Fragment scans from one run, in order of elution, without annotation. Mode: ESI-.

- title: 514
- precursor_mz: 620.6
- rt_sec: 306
228.8: 100
496.7: 42
126.9: 40
298.9: 40
268.9: 37
604.6: 35
494.7: 28
254.9: 27
334.8: 25
412.7: 23

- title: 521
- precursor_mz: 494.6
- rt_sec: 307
126.9: 100
276.8: 30

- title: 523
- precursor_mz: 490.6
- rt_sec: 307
126.9: 100

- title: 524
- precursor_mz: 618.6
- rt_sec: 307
228.8: 100
226.8: 46
126.9: 35
230.8: 27
494.7: 27
332.8: 24
290.8: 20
414.7: 19
241.9: 16
458.7: 15

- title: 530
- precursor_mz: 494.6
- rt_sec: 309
126.9: 100
182.8: 40
286.7: 19
180.8: 18

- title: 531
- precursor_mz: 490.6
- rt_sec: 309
126.9: 100
286.8: 35
149.0: 33

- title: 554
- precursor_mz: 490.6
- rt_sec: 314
126.9: 100
103.0: 47

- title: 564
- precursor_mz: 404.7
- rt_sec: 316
126.9: 100

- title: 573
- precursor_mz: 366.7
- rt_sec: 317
158.8: 100
126.9: 34

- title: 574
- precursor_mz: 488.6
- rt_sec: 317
126.9: 100

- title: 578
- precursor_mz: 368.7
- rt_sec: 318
158.8: 100
160.8: 55
126.9: 5

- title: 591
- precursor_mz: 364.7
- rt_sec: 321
166.0: 100
164.0: 96

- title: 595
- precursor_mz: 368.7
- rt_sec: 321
158.8: 100
160.8: 50
126.9: 26
248.8: 19
236.8: 11

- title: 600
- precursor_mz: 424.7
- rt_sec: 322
352.8: 100
126.9: 48
351.8: 30
424.7: 28
353.8: 28
272.8: 17

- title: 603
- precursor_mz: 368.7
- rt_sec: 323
158.8: 100
160.8: 23
126.9: 20

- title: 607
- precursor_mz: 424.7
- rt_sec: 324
352.7: 100
354.7: 25
350.7: 22
351.8: 19
353.8: 17
424.7: 13
270.8: 10
126.9: 10
192.6: 7

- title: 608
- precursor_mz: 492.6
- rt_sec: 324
126.9: 100
330.7: 42
250.9: 37
182.8: 28

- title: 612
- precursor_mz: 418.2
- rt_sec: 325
126.9: 100
418.2: 51
160.8: 45
190.1: 37
158.8: 36
163.1: 25

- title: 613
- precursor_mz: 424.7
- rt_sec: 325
352.7: 100
350.8: 27
351.8: 25
424.7: 19
270.8: 19
126.9: 15
344.8: 13
343.8: 12
366.0: 11
342.8: 10

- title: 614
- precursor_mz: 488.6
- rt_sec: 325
126.9: 100
328.8: 98

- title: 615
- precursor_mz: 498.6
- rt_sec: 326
126.9: 100
280.9: 42

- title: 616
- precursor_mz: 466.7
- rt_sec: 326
126.9: 100
308.8: 92
269.1: 55
358.7: 49

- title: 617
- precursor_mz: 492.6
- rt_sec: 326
126.9: 100
330.7: 40
412.7: 33
157.8: 30
159.8: 27
250.9: 26

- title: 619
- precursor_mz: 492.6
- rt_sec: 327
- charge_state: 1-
126.9: 100
250.9: 90
332.8: 82
389.9: 76
207.1: 65
264.8: 47

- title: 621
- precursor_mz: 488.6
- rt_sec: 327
126.9: 100

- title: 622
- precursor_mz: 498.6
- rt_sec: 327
126.9: 100
115.0: 98
296.8: 78

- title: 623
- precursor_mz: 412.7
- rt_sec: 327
126.9: 100

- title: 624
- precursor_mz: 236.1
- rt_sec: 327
177.1: 100
136.9: 88

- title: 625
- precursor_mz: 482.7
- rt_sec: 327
126.9: 100

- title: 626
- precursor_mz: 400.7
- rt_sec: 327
401.0: 100

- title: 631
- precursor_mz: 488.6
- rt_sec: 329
126.9: 100

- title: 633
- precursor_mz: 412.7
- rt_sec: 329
126.9: 100
343.8: 83

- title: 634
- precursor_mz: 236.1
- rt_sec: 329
177.1: 100

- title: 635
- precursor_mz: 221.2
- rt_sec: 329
221.2: 100
220.1: 88

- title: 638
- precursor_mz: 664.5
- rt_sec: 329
126.9: 100
422.7: 78
424.7: 70
494.7: 48
321.5: 45
184.8: 41
503.7: 40
480.7: 38

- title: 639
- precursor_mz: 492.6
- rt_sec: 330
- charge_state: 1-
126.9: 100
330.7: 69
334.8: 58
332.7: 53
158.8: 42
252.8: 38
330.7: 37
492.6: 37
111.0: 35

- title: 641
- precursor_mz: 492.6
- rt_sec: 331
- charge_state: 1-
334.8: 100
330.7: 86
250.8: 67
412.7: 67
126.9: 58
159.8: 54
492.6: 53
410.7: 51
332.7: 42
103.0: 35

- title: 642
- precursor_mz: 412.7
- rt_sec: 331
259.9: 100

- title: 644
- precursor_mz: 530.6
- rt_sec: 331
126.9: 100
250.8: 42
252.8: 22
248.8: 11
370.7: 11
254.8: 7
252.7: 5

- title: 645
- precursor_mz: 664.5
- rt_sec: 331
422.7: 100
503.7: 90
424.7: 86
426.7: 51

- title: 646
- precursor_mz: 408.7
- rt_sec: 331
180.8: 100
126.9: 87

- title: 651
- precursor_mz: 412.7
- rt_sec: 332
126.9: 100

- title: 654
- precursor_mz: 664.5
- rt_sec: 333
422.7: 100
503.6: 61
424.7: 46
420.7: 40
503.7: 37
126.9: 35
184.8: 34

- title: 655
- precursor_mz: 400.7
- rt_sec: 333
126.9: 100

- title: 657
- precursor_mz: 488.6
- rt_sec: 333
126.9: 100

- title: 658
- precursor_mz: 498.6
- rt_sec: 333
126.9: 100

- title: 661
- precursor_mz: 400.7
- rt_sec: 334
126.9: 100

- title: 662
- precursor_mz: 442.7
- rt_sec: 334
126.9: 100
200.9: 56
202.9: 49

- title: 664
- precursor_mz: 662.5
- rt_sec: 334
126.9: 100
422.7: 96
501.7: 49
420.7: 33
581.7: 29
503.7: 29
505.7: 28

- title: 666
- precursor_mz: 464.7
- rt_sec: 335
126.9: 100
182.8: 36

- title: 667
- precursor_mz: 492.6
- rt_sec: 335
250.8: 100
252.8: 84
126.9: 58
240.8: 56
492.6: 30

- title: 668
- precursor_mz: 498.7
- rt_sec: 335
126.9: 100

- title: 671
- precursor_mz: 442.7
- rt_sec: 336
126.9: 100
202.9: 27
200.9: 16
359.0: 15

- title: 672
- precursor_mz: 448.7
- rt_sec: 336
126.9: 100
160.8: 21
158.8: 16
172.8: 4
170.8: 4
162.8: 3
216.8: 3

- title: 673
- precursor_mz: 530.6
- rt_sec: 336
126.9: 100
250.8: 67
252.8: 61
370.7: 15
248.8: 9
332.7: 6
373.7: 6
237.1: 6
254.7: 5

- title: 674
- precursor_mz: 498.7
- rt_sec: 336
126.9: 100
252.8: 23
254.7: 22

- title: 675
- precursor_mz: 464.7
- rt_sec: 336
126.9: 100
222.1: 18

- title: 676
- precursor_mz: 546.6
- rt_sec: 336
126.9: 100

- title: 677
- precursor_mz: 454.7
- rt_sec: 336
162.8: 100
126.9: 51
160.8: 43

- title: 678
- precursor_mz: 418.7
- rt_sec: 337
126.9: 100

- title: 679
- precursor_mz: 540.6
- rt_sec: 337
126.9: 100

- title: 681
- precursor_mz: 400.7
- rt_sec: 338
126.9: 100

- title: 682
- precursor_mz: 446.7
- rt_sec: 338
126.9: 100
158.8: 8
160.8: 5

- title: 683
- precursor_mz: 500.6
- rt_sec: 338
126.9: 100
312.1: 25
242.8: 19

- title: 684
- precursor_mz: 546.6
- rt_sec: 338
126.9: 100

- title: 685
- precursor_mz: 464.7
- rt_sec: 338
126.9: 100
208.0: 27

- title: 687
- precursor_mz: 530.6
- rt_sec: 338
250.8: 100
126.9: 82
252.8: 65
248.8: 20
113.0: 8
370.7: 8
372.7: 8
254.7: 6
330.7: 5

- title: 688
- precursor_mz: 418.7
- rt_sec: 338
126.9: 100

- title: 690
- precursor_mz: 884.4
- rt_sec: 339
126.9: 100

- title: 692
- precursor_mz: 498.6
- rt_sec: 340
126.9: 100
242.8: 67
254.8: 52
240.8: 43

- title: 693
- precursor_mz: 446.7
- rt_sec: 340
126.9: 100
158.8: 6

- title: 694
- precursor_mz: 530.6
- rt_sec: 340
250.8: 100
252.8: 84
126.9: 46
370.7: 18
248.8: 17
372.7: 12
113.0: 10
372.8: 4
330.7: 4
254.7: 4

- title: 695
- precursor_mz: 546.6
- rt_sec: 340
126.9: 100

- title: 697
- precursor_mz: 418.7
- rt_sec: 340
126.9: 100
286.7: 18

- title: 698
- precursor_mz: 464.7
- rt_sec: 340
126.9: 100

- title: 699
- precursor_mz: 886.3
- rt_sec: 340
126.9: 100

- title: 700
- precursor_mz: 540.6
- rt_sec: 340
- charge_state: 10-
126.9: 100
540.6: 15
542.6: 15
538.6: 10
242.8: 9
1467.9: 9
320.0: 8
336.9: 7
382.7: 7
1381.9: 7

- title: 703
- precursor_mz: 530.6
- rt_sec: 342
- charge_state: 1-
250.8: 100
252.8: 69
248.8: 24
126.9: 21
254.8: 13
370.7: 9
372.7: 8

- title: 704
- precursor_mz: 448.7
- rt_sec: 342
126.9: 100
160.8: 8
158.8: 6

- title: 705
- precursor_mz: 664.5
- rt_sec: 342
422.7: 100
424.7: 82
503.6: 52
426.7: 25
505.7: 24
420.7: 15
126.9: 13
504.7: 13
506.7: 12
423.7: 11

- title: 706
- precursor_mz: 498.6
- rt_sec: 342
126.9: 100
254.8: 69

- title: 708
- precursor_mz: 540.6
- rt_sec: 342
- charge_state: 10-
126.9: 100
540.6: 57
542.6: 35
458.7: 21
460.7: 14
538.6: 14
1087.2: 12
540.5: 12
298.9: 11
336.9: 10

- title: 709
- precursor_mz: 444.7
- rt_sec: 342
126.9: 100

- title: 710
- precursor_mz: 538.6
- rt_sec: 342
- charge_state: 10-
254.8: 100
126.9: 57
536.6: 50
540.6: 40
374.7: 39
536.6: 32
252.7: 24
538.6: 23
376.7: 23
1302.1: 20

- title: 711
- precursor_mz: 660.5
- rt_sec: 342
422.7: 100
424.7: 32
501.7: 29
420.7: 27
503.7: 23
126.9: 18
281.9: 15
499.7: 14

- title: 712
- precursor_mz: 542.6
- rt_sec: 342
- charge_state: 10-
126.9: 100
540.6: 8
542.6: 6
338.8: 4
544.6: 4
1418.0: 3
460.7: 3

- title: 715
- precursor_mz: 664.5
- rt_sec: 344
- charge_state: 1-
424.7: 100
422.7: 85
503.6: 47
501.6: 18
426.7: 16
502.7: 14
505.6: 14
420.7: 13
423.7: 11
425.7: 8

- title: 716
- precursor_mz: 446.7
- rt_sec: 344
126.9: 100

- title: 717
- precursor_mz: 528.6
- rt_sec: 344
250.8: 100
248.8: 67
126.9: 61
252.8: 28
370.7: 12
368.7: 10
372.7: 3

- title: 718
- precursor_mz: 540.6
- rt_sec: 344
126.9: 100

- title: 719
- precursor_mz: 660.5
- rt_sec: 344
422.7: 100
420.7: 37
501.7: 30
499.6: 17
503.7: 16
126.9: 15
320.7: 13
319.1: 11
502.7: 10
182.8: 10

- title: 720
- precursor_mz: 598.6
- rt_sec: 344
126.9: 100
475.7: 76
473.7: 45
477.6: 43
342.7: 32

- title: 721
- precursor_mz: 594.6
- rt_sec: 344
126.9: 100

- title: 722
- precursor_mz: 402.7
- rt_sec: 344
126.9: 100

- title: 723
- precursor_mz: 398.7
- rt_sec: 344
126.9: 100
230.8: 41

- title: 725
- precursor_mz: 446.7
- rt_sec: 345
126.9: 100

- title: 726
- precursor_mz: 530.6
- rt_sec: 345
250.8: 100
252.8: 66
126.9: 32
248.8: 15
370.7: 14
254.8: 7
372.7: 7
530.6: 5
368.7: 3

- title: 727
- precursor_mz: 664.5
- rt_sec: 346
424.7: 100
422.7: 94
503.6: 38
426.7: 32
423.7: 29
504.7: 27
126.9: 25
420.7: 16
252.8: 13
501.7: 13

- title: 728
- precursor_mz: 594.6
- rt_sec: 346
126.9: 100

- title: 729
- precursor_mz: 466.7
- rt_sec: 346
126.9: 100
306.8: 39
308.8: 29
310.8: 18
264.8: 14
264.8: 14
146.0: 12

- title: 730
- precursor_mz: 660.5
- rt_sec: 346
126.9: 100
422.7: 81
420.7: 45
501.7: 45
499.7: 32

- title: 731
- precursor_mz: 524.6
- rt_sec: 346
126.9: 100
364.7: 13
366.7: 11
248.8: 10
285.8: 6
284.8: 6
283.8: 5
445.6: 5

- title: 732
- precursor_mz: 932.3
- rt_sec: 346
126.9: 100

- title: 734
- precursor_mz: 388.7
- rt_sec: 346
126.9: 100
266.8: 94
268.8: 82

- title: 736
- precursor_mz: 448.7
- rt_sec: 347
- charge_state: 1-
126.9: 100

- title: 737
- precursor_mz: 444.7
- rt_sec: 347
126.9: 100

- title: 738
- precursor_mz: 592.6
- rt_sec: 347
126.9: 100

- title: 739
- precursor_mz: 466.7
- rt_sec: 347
126.9: 100
306.8: 27
308.8: 17
238.8: 14
262.8: 13
264.8: 11
231.2: 10

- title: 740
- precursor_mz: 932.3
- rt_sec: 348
126.9: 100

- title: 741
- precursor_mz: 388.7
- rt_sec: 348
306.8: 100
308.8: 94
240.8: 83

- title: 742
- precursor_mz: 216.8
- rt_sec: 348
172.8: 100

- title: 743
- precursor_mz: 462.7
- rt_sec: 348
126.9: 100
123.6: 26

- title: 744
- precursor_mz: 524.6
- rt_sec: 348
126.9: 100
304.9: 8
363.7: 6
365.7: 6
285.8: 5

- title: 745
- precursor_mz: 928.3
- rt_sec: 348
126.9: 100

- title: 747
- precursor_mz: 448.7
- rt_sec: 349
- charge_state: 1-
126.9: 100

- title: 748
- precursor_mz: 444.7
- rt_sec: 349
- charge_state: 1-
126.9: 100

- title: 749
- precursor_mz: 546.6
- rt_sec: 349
126.9: 100

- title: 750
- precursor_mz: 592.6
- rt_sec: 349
126.9: 100

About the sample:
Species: Asparagopsis taxiformis
Instrument: Bruker timsTOF
Preparation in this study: Freeze-dried biomass extracted with DCM:MeOH 2:1, fractionated by VLC (B', D', F', H', I'); Kinetex C18 reversed phase, water/acetonitrile with formic acid gradient, timsTOF Pro 2, negative ESI, DDA.
Time: Summer
Sampling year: 2023
Material: gametophyte thalli
This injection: fractiontype: F'; chromatography: Reversed phase; Phenomenex Kinetex C18 (50 x 2.1mm,1.7um)
Dataset: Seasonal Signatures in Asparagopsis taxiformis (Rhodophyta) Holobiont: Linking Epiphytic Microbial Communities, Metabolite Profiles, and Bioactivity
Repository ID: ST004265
